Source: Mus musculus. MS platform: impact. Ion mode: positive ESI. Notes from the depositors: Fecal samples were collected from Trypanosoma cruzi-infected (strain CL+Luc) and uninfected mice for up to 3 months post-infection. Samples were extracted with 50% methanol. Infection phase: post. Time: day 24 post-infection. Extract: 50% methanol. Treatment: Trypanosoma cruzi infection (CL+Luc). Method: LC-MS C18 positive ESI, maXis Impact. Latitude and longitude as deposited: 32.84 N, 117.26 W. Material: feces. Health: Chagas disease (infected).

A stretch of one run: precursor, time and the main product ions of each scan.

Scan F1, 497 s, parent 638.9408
# Vs (70-100%)
581.2420
# S (30-70%)
337.0239; 393.0877; 525.1818
# M (10-30%)
117.0585; 117.0937; 175.1362; 233.1762; 389.2182; 582.2430; 612.4113; 612.9189; 621.3801; 635.4264; 635.7385; 636.0728; 636.3911; 637.3110; 637.4399
# W (0-10%)
99.0877; 157.1283; 447.2567

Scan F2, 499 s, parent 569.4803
# Vs (70-100%)
253.2199
# S (30-70%)
95.0901; 97.1067; 135.1214; 161.1369; 179.1465; 217.1966; 235.2098; 245.2295; 263.2403; 281.2506; 567.3687; 567.7034
# M (10-30%)
83.0905; 109.1077; 111.1207; 121.1053; 147.1220; 153.1297; 163.1520; 165.1304; 175.1516

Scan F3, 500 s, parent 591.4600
# Vs (70-100%)
591.4606
# M (10-30%)
293.2120
# W (0-10%)
115.0803; 117.0972; 175.1404; 294.2164; 321.2438; 322.2443; 554.3737; 554.8766; 589.3673; 589.4467

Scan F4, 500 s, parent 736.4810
# Vs (70-100%)
736.4805
# W (0-10%)
87.0504; 103.0444; 115.0798; 117.0959; 157.1070; 157.1259; 175.1384; 186.1280; 233.1782; 313.2008; 337.2732; 347.1696; 389.2527; 390.2558; 405.2137; 447.2954; 463.2508; 521.2979; 579.3325; 637.3807; 695.4233

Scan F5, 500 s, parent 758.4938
# Vs (70-100%)
758.4931
# W (0-10%)
103.0438; 117.0957; 131.0744; 157.1092; 175.1372; 186.1304; 233.1807; 291.2212; 313.2024; 333.1546; 371.2416; 389.2520; 447.2953; 449.2359; 505.3335; 565.3187; 591.4575; 621.4155; 623.3702; 681.4020; 739.4463

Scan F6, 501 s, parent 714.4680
# Vs (70-100%)
714.4655
# W (0-10%)
87.0489; 99.0842; 117.0964; 157.1074; 175.1367; 186.1274; 233.1789; 255.1602; 303.1416; 313.2017; 331.2132; 361.1909; 389.2543; 419.2291; 447.2948; 477.2681; 505.3393; 535.3018; 593.3503; 651.3911; 709.4370

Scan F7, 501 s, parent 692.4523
# Vs (70-100%)
692.4517
# W (0-10%)
87.0488; 103.0447; 108.0903; 117.0945; 157.1061; 157.1265; 175.1380; 186.1318; 233.1824; 313.1977; 371.2439; 375.2003; 389.2508; 433.2444; 491.2830; 549.3222; 607.3663; 608.3671; 630.7512; 665.4088; 689.4386

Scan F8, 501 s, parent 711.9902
# Vs (70-100%)
117.0955; 175.1367
# S (30-70%)
99.0860; 103.0432; 233.1782; 313.2014; 477.2644; 505.3375; 685.4641; 708.4830; 708.9835; 709.1218
# M (10-30%)
87.0500; 108.0918; 361.1904; 389.2528; 447.2949; 535.3138; 651.4044; 685.9587; 709.4187; 709.4471

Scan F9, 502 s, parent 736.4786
# Vs (70-100%)
736.4780
# W (0-10%)
87.0499; 99.0860; 115.0797; 117.0941; 131.0771; 157.1072; 157.1273; 175.1361; 186.1308; 233.1758; 313.1997; 371.2411; 389.2516; 405.2109; 447.2953; 463.2503; 505.3350; 521.2957; 621.4254; 637.3799; 695.4235

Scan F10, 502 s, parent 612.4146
# Vs (70-100%)
612.4150
# W (0-10%)
87.0506; 89.0645; 95.0899; 99.0862; 117.0947; 131.0751; 133.0916; 157.1265; 175.1341; 233.1794; 313.2012; 315.1985; 331.2162; 371.2424; 389.2513; 429.2753; 447.2910; 448.2987; 505.3334; 563.3758; 610.7141

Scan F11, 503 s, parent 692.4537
# Vs (70-100%)
692.4528
# W (0-10%)
99.0865; 103.0433; 115.0794; 117.0951; 157.1077; 175.1355; 186.1278; 233.1774; 313.1986; 331.2163; 375.2025; 389.2490; 433.2452; 447.2912; 491.2818; 549.3232; 607.3699; 634.7677; 663.4420; 665.4081; 689.4433

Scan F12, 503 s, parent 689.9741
# Vs (70-100%)
103.0456; 117.0941; 175.1371
# S (30-70%)
186.1270; 233.1789; 313.2011; 447.2985; 491.2870; 607.3652; 663.4384; 663.9547
# M (10-30%)
99.0846; 101.1016; 108.0919; 133.0871; 157.1109; 375.1955; 389.2552; 433.2451; 545.3680; 549.3265; 665.4109
